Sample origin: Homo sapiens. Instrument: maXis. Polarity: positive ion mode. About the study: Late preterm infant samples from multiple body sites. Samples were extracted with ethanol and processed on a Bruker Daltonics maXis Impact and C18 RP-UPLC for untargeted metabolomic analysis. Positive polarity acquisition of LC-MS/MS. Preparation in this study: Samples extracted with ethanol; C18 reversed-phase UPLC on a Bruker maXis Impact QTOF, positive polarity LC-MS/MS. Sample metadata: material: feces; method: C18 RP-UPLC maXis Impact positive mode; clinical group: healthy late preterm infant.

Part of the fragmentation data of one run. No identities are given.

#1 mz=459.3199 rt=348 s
dominant (above 50% of base peak): [457.3131; 459.3243]
intermediate (10-50%): [119.0848; 135.0811; 165.0898; 282.2758]
minor (below 10%): [97.1021; 111.0789; 121.0994; 125.0928; 149.0587; 149.1355; 205.1206; 264.2667]

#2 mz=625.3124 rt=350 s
dominant (above 50% of base peak): [622.0220]
intermediate (10-50%): [539.9994; 623.0249]
minor (below 10%): [477.9837; 558.0103; 625.3119]

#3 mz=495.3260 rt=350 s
dominant (above 50% of base peak): [493.1779]
intermediate (10-50%): [101.0579; 119.0846; 121.1009; 133.1004; 135.0804; 145.0993; 147.1152; 159.1170; 205.1205; 261.1081; 397.3046; 493.2789]
minor (below 10%): [105.0691]

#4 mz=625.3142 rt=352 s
dominant (above 50% of base peak): [622.0217]
intermediate (10-50%): [539.9993; 623.0242]
minor (below 10%): [477.9832; 558.0087]

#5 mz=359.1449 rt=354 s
dominant (above 50% of base peak): [133.0999; 135.1153; 147.1155; 149.1312; 161.1308; 215.1771; 357.2744]
intermediate (10-50%): [95.0852; 107.0849; 119.0848; 121.1000; 163.0748; 175.1457; 201.1611]

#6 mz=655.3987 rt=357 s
dominant (above 50% of base peak): [165.0899; 357.2756]
intermediate (10-50%): [166.0938; 337.1010; 338.1065; 341.1205; 443.3493]
minor (below 10%): [190.9523; 205.1208; 287.1967; 291.2665; 342.1225; 381.1496; 619.3773]

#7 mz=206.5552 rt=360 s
dominant (above 50% of base peak): [105.0339; 197.0093]
intermediate (10-50%): [77.0388; 95.0484; 150.9827; 160.9877; 178.9996]
minor (below 10%): [106.0377; 117.0009; 151.9869; 198.0143; 202.0102]

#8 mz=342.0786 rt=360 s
dominant (above 50% of base peak): [105.0329; 149.0581]
intermediate (10-50%): [150.9831; 195.0082; 212.9826; 238.9973; 283.0234]
minor (below 10%): [95.0492; 106.0365; 163.0737; 168.9929; 176.9975; 230.9911; 265.0087]

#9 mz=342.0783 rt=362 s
dominant (above 50% of base peak): [105.0326; 149.0579]
intermediate (10-50%): [150.9828; 195.0084; 212.9820; 238.9974; 283.0229]
minor (below 10%): [95.0484; 106.0364; 163.0751; 168.9931; 194.9726; 230.9937; 265.0111]

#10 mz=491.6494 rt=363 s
dominant (above 50% of base peak): [149.0582; 334.0926]
intermediate (10-50%): [105.0327; 215.0201; 335.0958; 371.0756; 475.1007]
minor (below 10%): [150.0611; 178.9997; 197.0100; 267.0508; 285.0606; 389.0856; 476.1042]

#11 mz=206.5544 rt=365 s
dominant (above 50% of base peak): [105.0328; 197.0091]
intermediate (10-50%): [77.0370; 95.0482; 160.9890; 179.0006]
minor (below 10%): [96.0556; 106.0321; 117.0012; 150.9814; 168.9931]

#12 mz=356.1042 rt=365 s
dominant (above 50% of base peak): [105.0325; 149.0582]
intermediate (10-50%): [119.0492]
minor (below 10%): [95.0493; 150.0618; 178.9991; 197.0091; 215.0193; 311.0757]

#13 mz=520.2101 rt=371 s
dominant (above 50% of base peak): [149.0576]
intermediate (10-50%): [150.0611]
minor (below 10%): [105.0326; 193.0833; 337.1237]

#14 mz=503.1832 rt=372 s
dominant (above 50% of base peak): [149.0576]
intermediate (10-50%): [105.0322; 150.0610]
minor (below 10%): [193.0830]

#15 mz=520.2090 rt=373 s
dominant (above 50% of base peak): [149.0575]
intermediate (10-50%): [105.0318]
minor (below 10%): [150.0609; 184.0704; 193.0829; 337.1234]

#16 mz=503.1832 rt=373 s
dominant (above 50% of base peak): [149.0576]
intermediate (10-50%): [105.0322; 150.0612]
minor (below 10%): [193.0828; 501.3250]

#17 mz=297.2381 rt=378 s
dominant (above 50% of base peak): [282.2757]
intermediate (10-50%): [95.0852; 252.2642; 264.2650]
minor (below 10%): [79.0547; 81.0695; 82.0636; 83.0852; 93.0676; 107.0835; 109.1009; 121.0990; 135.1151; 283.2776]

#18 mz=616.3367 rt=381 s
dominant (above 50% of base peak): [313.2690]
intermediate (10-50%): [152.0682; 188.0895; 282.2757; 314.2730; 393.9668; 477.9811; 514.2845; 532.2963; 539.9980; 558.0059]
minor (below 10%): [122.0579; 220.0339; 475.9890]

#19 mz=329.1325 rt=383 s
dominant (above 50% of base peak): [149.0579; 163.0727]
intermediate (10-50%): [105.0324; 119.0475]
minor (below 10%): [150.0612; 164.0762]

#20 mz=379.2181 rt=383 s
dominant (above 50% of base peak): [175.0127]
intermediate (10-50%): [193.0231; 203.1040]
minor (below 10%): [176.0146; 249.0845; 345.2787]

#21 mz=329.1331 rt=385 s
dominant (above 50% of base peak): [149.0573]
intermediate (10-50%): [105.0322; 119.0478; 163.0723]
minor (below 10%): [150.0623]

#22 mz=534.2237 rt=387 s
dominant (above 50% of base peak): [149.0573]
intermediate (10-50%): [150.0612]
minor (below 10%): [105.0321; 193.0827; 351.1377]

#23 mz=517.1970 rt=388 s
dominant (above 50% of base peak): [149.0572]
intermediate (10-50%): [105.0319; 150.0602]
minor (below 10%): [113.0586; 193.0823]

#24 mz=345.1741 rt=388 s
dominant (above 50% of base peak): [105.0319; 163.0734; 345.1737]
intermediate (10-50%): [164.0754; 233.0491; 289.1119]
minor (below 10%): [133.1015; 149.0606; 158.9817; 215.0359; 285.0381; 290.1145; 306.2757]

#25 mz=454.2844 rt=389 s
dominant (above 50% of base peak): [313.2682]
intermediate (10-50%): [282.2739; 314.2719]
minor (below 10%): [155.0076; 283.2761]

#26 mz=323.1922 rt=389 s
dominant (above 50% of base peak): [136.9975]
intermediate (10-50%): [109.0031; 155.0078]
minor (below 10%): [211.0675]

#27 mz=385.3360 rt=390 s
dominant (above 50% of base peak): [84.0804]
intermediate (10-50%): [129.0998; 130.0850; 147.1115; 385.3357]
minor (below 10%): [85.0816; 95.0845; 105.0321; 109.0990; 123.1174; 130.0596; 131.0894; 322.3060; 383.2700]

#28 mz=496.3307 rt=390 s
dominant (above 50% of base peak): [184.0701]
intermediate (10-50%): [104.1056; 496.3304]
minor (below 10%): [86.0958; 124.9978; 185.0733; 313.2682; 478.3211]

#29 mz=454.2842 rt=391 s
dominant (above 50% of base peak): [313.2675]
intermediate (10-50%): [282.2739; 314.2728]
minor (below 10%): [95.0841; 155.0076; 283.2768]

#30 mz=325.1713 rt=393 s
dominant (above 50% of base peak): [138.9765; 156.9872]
intermediate (10-50%): [98.9827; 110.9820; 136.9984]
minor (below 10%): [155.0079; 174.9945; 213.0489; 215.0191; 245.0687; 305.2851; 323.2998]

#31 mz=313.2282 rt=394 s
dominant (above 50% of base peak): [149.0570]
intermediate (10-50%): [105.0322; 313.2275]
minor (below 10%): [150.0600]

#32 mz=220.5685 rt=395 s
dominant (above 50% of base peak): [105.0326; 197.0086; 215.0177]
intermediate (10-50%): [77.0384; 95.0487; 150.9813; 160.9892; 168.9907; 178.9980]
minor (below 10%): [106.0362; 132.9720; 198.0129; 212.9772; 216.0215]

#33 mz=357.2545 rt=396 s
dominant (above 50% of base peak): [105.0320; 163.0722; 357.2543]
minor (below 10%): [106.0347; 164.0759]

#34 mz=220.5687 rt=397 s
dominant (above 50% of base peak): [105.0319; 197.0079; 215.0183]
intermediate (10-50%): [77.0376; 95.0478; 150.9809; 160.9889; 168.9916; 178.9980]
minor (below 10%): [161.0931; 180.0007; 198.0108; 216.0206; 219.0118]

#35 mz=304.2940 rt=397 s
dominant (above 50% of base peak): [91.0532; 212.2334; 304.2936]
intermediate (10-50%): [213.2370]
minor (below 10%): [92.0569]

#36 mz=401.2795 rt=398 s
dominant (above 50% of base peak): [401.2791]
intermediate (10-50%): [163.0715]
minor (below 10%): [95.0825; 105.0318; 147.1162; 149.1293; 164.0737; 199.0222; 215.0146; 231.1331; 399.2612; 399.2940]

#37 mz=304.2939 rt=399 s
dominant (above 50% of base peak): [91.0531; 212.2330; 304.2944]
intermediate (10-50%): [213.2365]
minor (below 10%): [92.0569]

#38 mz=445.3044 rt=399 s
dominant (above 50% of base peak): [445.3060]
intermediate (10-50%): [165.0887; 443.2854]
minor (below 10%): [105.0323; 109.0975; 121.0970; 151.0745; 163.0730; 181.1179; 205.1230; 402.1633; 419.1641; 437.1781]

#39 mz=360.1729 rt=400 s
dominant (above 50% of base peak): [105.0323; 163.0722]
intermediate (10-50%): [164.0756]
minor (below 10%): [106.0341; 147.1147]

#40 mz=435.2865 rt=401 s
dominant (above 50% of base peak): [155.0676]
intermediate (10-50%): [89.0591; 111.0419; 145.1199; 156.0711; 157.0833; 163.1293; 173.0781; 217.1032]
minor (below 10%): [101.0956; 105.0326; 127.0734; 266.2780; 317.1848]

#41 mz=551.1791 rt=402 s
dominant (above 50% of base peak): [149.0567]
intermediate (10-50%): [105.0320; 150.0602]
minor (below 10%): [193.0822]

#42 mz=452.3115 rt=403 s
dominant (above 50% of base peak): [155.0671]
intermediate (10-50%): [89.0589; 145.1186; 156.0710; 157.0830; 163.1287; 173.0765; 217.1025; 255.1537; 261.1263; 317.1871]
minor (below 10%): [107.0670; 111.0412; 331.1432]

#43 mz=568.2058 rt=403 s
dominant (above 50% of base peak): [149.0567]
intermediate (10-50%): [105.0316; 193.0817]
minor (below 10%): [150.0597; 233.0732; 381.0868]

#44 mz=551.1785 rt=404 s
dominant (above 50% of base peak): [149.0565]
intermediate (10-50%): [105.0312; 163.0716; 333.0870]
minor (below 10%): [150.0598; 164.0764; 193.0826; 548.3685; 549.3706]

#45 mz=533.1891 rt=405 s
dominant (above 50% of base peak): [105.0316; 163.0717; 362.1195; 503.1258]
intermediate (10-50%): [164.0749; 215.0177; 301.1024; 363.1232; 381.0924; 399.1021; 400.1056; 504.1292; 521.1364; 522.1384]

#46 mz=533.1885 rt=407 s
dominant (above 50% of base peak): [105.0315; 163.0717; 362.1193; 399.1020; 503.1261]
intermediate (10-50%): [164.0752; 215.0174; 301.1025; 381.0923; 400.1045; 504.1300; 521.1356]
minor (below 10%): [197.0084; 363.1224]

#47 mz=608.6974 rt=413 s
dominant (above 50% of base peak): [89.0582; 133.0829; 177.1077; 247.1997; 605.4078]
intermediate (10-50%): [102.0655; 121.0622; 144.0732; 166.0871; 291.2247; 407.1933; 451.2191; 495.2467; 606.4122]

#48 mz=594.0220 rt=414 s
dominant (above 50% of base peak): [89.0579; 133.0828; 177.1080; 247.2004]
intermediate (10-50%): [121.0615; 124.0780; 144.0739; 147.0760; 165.0869; 166.0868; 291.2246; 407.1927; 451.2186; 495.2433]

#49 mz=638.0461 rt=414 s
dominant (above 50% of base peak): [89.0580; 133.0828; 337.1962]
intermediate (10-50%): [121.0619; 144.0734; 177.1083; 247.1994; 291.2253; 319.1884; 338.1979; 355.2072; 407.1932; 451.2178; 495.2444]

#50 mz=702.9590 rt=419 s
dominant (above 50% of base peak): [89.0623; 133.0895; 247.2110]
intermediate (10-50%): [102.0703; 121.0678; 124.0839; 144.0809; 147.0840; 165.0950; 166.0947; 177.1165; 221.1437; 291.2390; 451.2407]

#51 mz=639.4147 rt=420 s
dominant (above 50% of base peak): [89.0629; 133.0898; 247.2120; 636.3914; 636.8929]
intermediate (10-50%): [121.0684; 144.0813; 147.0839; 165.0953; 177.1171; 291.2389; 407.2143; 451.2415; 637.3948]

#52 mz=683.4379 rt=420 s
dominant (above 50% of base peak): [683.4282]
intermediate (10-50%): [133.0898; 680.4188]
minor (below 10%): [89.0630; 121.0684; 144.0815; 166.0955; 177.1171; 247.2120; 291.2398; 407.2137; 451.2441; 680.9200; 681.4251]

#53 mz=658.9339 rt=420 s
dominant (above 50% of base peak): [89.0627; 133.0898; 247.2120]
intermediate (10-50%): [121.0681; 144.0813; 147.0848; 165.0957; 166.0949; 177.1171; 221.1445; 291.2399; 407.2133; 451.2418; 495.2694]

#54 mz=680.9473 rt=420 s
dominant (above 50% of base peak): [89.0629; 133.0898; 177.1172; 247.2126]
intermediate (10-50%): [121.0678; 144.0810; 147.0842; 165.0951; 166.0956; 291.2397; 337.1128; 365.1453; 407.2126; 451.2407]

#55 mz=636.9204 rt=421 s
dominant (above 50% of base peak): [89.0627; 133.0896; 247.2121]
intermediate (10-50%): [121.0680; 144.0808; 147.0844; 165.0946; 166.0947; 177.1172; 221.1443; 291.2399; 407.2147; 451.2402; 495.2694]

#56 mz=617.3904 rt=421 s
dominant (above 50% of base peak): [617.3854]
intermediate (10-50%): [133.0894; 614.3755]
minor (below 10%): [89.0626; 121.0680; 144.0812; 177.1163; 247.2117; 291.2393; 451.2390; 540.0186; 558.0298; 614.8779; 615.3788]

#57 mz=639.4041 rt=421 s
dominant (above 50% of base peak): [639.3992]
intermediate (10-50%): [133.0892; 636.3896]
minor (below 10%): [89.0624; 121.0685; 144.0809; 166.0951; 177.1165; 247.2113; 291.2388; 407.2140; 451.2407; 636.8917; 637.3918]

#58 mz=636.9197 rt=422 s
dominant (above 50% of base peak): [89.0627; 133.0892; 247.2121]
intermediate (10-50%): [121.0678; 144.0806; 147.0836; 165.0950; 166.0951; 177.1169; 291.2380; 337.1129; 407.2120; 451.2428; 633.4333]

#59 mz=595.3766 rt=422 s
dominant (above 50% of base peak): [595.3714]
intermediate (10-50%): [592.3629]
minor (below 10%): [89.0624; 121.0686; 133.0896; 144.0810; 165.0947; 177.1164; 247.2117; 291.2387; 407.2122; 451.2403; 592.8640; 593.3653]

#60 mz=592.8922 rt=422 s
dominant (above 50% of base peak): [89.0624; 121.0678; 133.0894; 177.1172; 247.2120]
intermediate (10-50%): [144.0811; 147.0837; 165.0949; 166.0957; 291.2387; 407.2137; 451.2409; 495.2667; 589.4057]

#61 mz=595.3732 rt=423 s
dominant (above 50% of base peak): [595.3708]
intermediate (10-50%): [133.0891; 592.3624; 592.8625]
minor (below 10%): [89.0623; 121.0674; 144.0803; 166.0950; 177.1158; 247.2119; 291.2371; 407.2137; 451.2407; 593.3656]

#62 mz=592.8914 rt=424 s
dominant (above 50% of base peak): [89.0626; 133.0892; 247.2113]
intermediate (10-50%): [121.0674; 144.0808; 147.0832; 149.0989; 166.0952; 177.1155; 291.2373; 407.2126; 451.2420; 589.4053; 590.4084]

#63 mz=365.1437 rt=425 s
dominant (above 50% of base peak): [365.1432]
minor (below 10%): [95.0882; 105.0350; 218.9587; 243.1016; 251.0859]

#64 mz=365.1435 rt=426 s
dominant (above 50% of base peak): [365.1440]
minor (below 10%): [89.0630; 119.0907; 241.2103; 243.1057]

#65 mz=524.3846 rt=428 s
dominant (above 50% of base peak): [184.0784]
intermediate (10-50%): [104.1102; 341.3140; 524.3857]
minor (below 10%): [86.0995; 125.0036; 185.0813; 258.1166; 506.3736]

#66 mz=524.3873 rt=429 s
dominant (above 50% of base peak): [184.0790]
intermediate (10-50%): [104.1106; 341.3154; 524.3874]
minor (below 10%): [86.0999; 125.0037; 185.0822; 506.3754]

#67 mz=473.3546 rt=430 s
dominant (above 50% of base peak): [473.3583]
minor (below 10%): [85.1049; 89.0628; 102.0706; 133.0901; 177.1199; 221.0523; 233.0791; 251.0852; 277.1019; 381.3279; 427.3324; 471.3103; 471.3488]

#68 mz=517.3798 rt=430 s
dominant (above 50% of base peak): [517.3868]
minor (below 10%): [85.1053; 89.0639; 113.1372; 121.0690; 133.0910; 144.0815; 166.0965; 177.1166; 221.1448; 289.1687; 449.1772; 515.3350; 515.3848]

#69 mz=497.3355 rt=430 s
dominant (above 50% of base peak): [497.3352]
intermediate (10-50%): [133.0902; 494.3256; 494.8274]
minor (below 10%): [85.1049; 89.0636; 121.0699; 144.0811; 177.1183; 241.2234; 277.1067; 375.2109; 472.8152; 495.3261]

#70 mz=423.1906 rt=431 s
dominant (above 50% of base peak): [423.1896]
intermediate (10-50%): [301.1491; 420.2901]
minor (below 10%): [85.1061; 89.0633; 133.0894; 251.0886; 302.1543; 324.3348; 353.2110; 371.2226; 405.3569; 421.2567; 421.2950]

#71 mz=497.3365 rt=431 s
dominant (above 50% of base peak): [497.3342]
intermediate (10-50%): [89.0629; 494.3276; 494.8276]
minor (below 10%): [85.1036; 133.0899; 144.0813; 166.0953; 177.1180; 241.2232; 251.0853; 472.3102; 495.3322; 495.8310]

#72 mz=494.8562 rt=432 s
dominant (above 50% of base peak): [89.0637; 133.0897]
intermediate (10-50%): [71.0884; 85.1058; 87.0467; 131.0741; 144.0801; 166.0983; 177.1174; 241.2229; 277.1062; 333.1996; 472.3203; 492.3114]

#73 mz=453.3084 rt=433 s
dominant (above 50% of base peak): [453.3068]
intermediate (10-50%): [133.0894; 450.2978; 450.7993; 451.3011]
minor (below 10%): [89.0635; 177.1183; 178.1221; 207.0604; 233.0728; 251.0877; 277.1035; 307.3156; 428.2779]

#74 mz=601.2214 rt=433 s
dominant (above 50% of base peak): [601.2213]
intermediate (10-50%): [233.0849; 381.1056; 479.1814]
minor (below 10%): [89.0630; 133.0903; 177.1171; 234.0894; 261.1191; 261.2288; 365.1490; 382.1088; 480.1830; 599.3737]

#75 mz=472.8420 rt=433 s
dominant (above 50% of base peak): [89.0637; 133.0894]
intermediate (10-50%): [73.0320; 85.1051; 102.0702; 144.0806; 177.1177; 196.0932; 205.1259; 303.1888; 333.2016; 450.2951; 471.3019; 471.3381]

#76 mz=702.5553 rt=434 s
dominant (above 50% of base peak): [133.0898; 177.1170]
intermediate (10-50%): [85.1046; 89.0630; 221.1436; 685.5291; 702.5552]
minor (below 10%): [113.1367; 117.0948; 134.0937; 271.2705; 315.2966; 503.3198; 686.5334]

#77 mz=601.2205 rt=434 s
dominant (above 50% of base peak): [601.2203]
intermediate (10-50%): [233.0850; 381.1047; 479.1800]
minor (below 10%): [85.1054; 89.0637; 133.0898; 163.0794; 177.1174; 234.0894; 365.1471; 382.1070; 480.1826; 599.3768]

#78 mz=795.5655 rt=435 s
dominant (above 50% of base peak): [795.5659]
minor (below 10%): [89.0615; 133.0892; 177.1184; 792.6177; 793.5444]

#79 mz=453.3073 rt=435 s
dominant (above 50% of base peak): [450.2954; 453.3063]
intermediate (10-50%): [89.0630; 133.0898; 450.7979; 451.3000]
minor (below 10%): [102.0715; 177.1163; 251.0853; 277.1037; 375.2081; 428.2853; 428.7852; 451.8064]

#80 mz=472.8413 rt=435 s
dominant (above 50% of base peak): [89.0622; 133.0893; 177.1190]
intermediate (10-50%): [80.0581; 85.1048; 142.0917; 144.0809; 154.0903; 221.0527; 239.0642; 251.0867; 289.1688; 450.2982; 471.3069]

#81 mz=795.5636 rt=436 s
dominant (above 50% of base peak): [795.5641]
minor (below 10%): [133.0899; 177.1161; 792.6149]

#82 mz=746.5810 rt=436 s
dominant (above 50% of base peak): [133.0894; 177.1171; 746.5814]
intermediate (10-50%): [89.0629; 221.1438; 729.5543; 730.5568]
minor (below 10%): [85.1043; 113.1364; 117.0941; 127.1521; 134.0931; 265.1720; 315.2986]

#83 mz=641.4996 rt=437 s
dominant (above 50% of base peak): [89.0629; 133.0898]
intermediate (10-50%): [85.1056; 177.1165; 221.1449; 639.4188]
minor (below 10%): [87.0464; 111.1184; 117.0945; 127.1507; 134.0914; 227.2412; 261.2260; 406.2689]

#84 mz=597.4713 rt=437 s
dominant (above 50% of base peak): [89.0625; 133.0891; 177.1170]
intermediate (10-50%): [85.1035; 595.3947]
minor (below 10%): [71.0881; 113.1352; 117.0939; 163.0797; 221.1436; 333.1974; 362.2401; 381.1019; 415.2637]

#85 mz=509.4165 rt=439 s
dominant (above 50% of base peak): [89.0623; 133.0889]
intermediate (10-50%): [71.0884; 85.1038; 104.1100; 177.1170; 184.0780; 289.1678; 333.1972; 507.3387]
minor (below 10%): [134.0931; 144.0817; 178.1187; 274.1843]

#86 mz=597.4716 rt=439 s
dominant (above 50% of base peak): [89.0628; 133.0893; 177.1162]
intermediate (10-50%): [85.1031]
minor (below 10%): [71.0884; 87.0471; 111.1208; 113.1348; 117.0937; 134.0930; 221.1429; 362.2413; 415.2614; 595.3889]

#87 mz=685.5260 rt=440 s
dominant (above 50% of base peak): [89.0627; 133.0895]
intermediate (10-50%): [85.1042; 177.1159]
minor (below 10%): [71.0887; 87.0463; 127.1512; 134.0926; 183.2164; 221.1418; 227.2429; 271.2689; 384.2527; 683.4412]

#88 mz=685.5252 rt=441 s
dominant (above 50% of base peak): [89.0626; 133.0892]
intermediate (10-50%): [85.1043; 177.1163; 183.2152; 221.1444]
minor (below 10%): [87.0465; 113.1359; 117.0933; 127.1515; 134.0923; 503.3208; 682.4232; 683.4370]

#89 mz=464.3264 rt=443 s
dominant (above 50% of base peak): [89.0625; 133.0893]
intermediate (10-50%): [71.0897; 85.1042; 165.0948; 177.1165; 283.1818; 333.1975]
minor (below 10%): [97.1040; 126.0240; 134.0906; 239.1536; 289.1685; 375.2062]

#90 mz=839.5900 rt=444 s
dominant (above 50% of base peak): [839.5897]
minor (below 10%): [89.0626; 133.0888; 177.1165; 835.6396; 836.6451]

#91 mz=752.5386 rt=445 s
dominant (above 50% of base peak): [751.5355]
intermediate (10-50%): [752.5383]
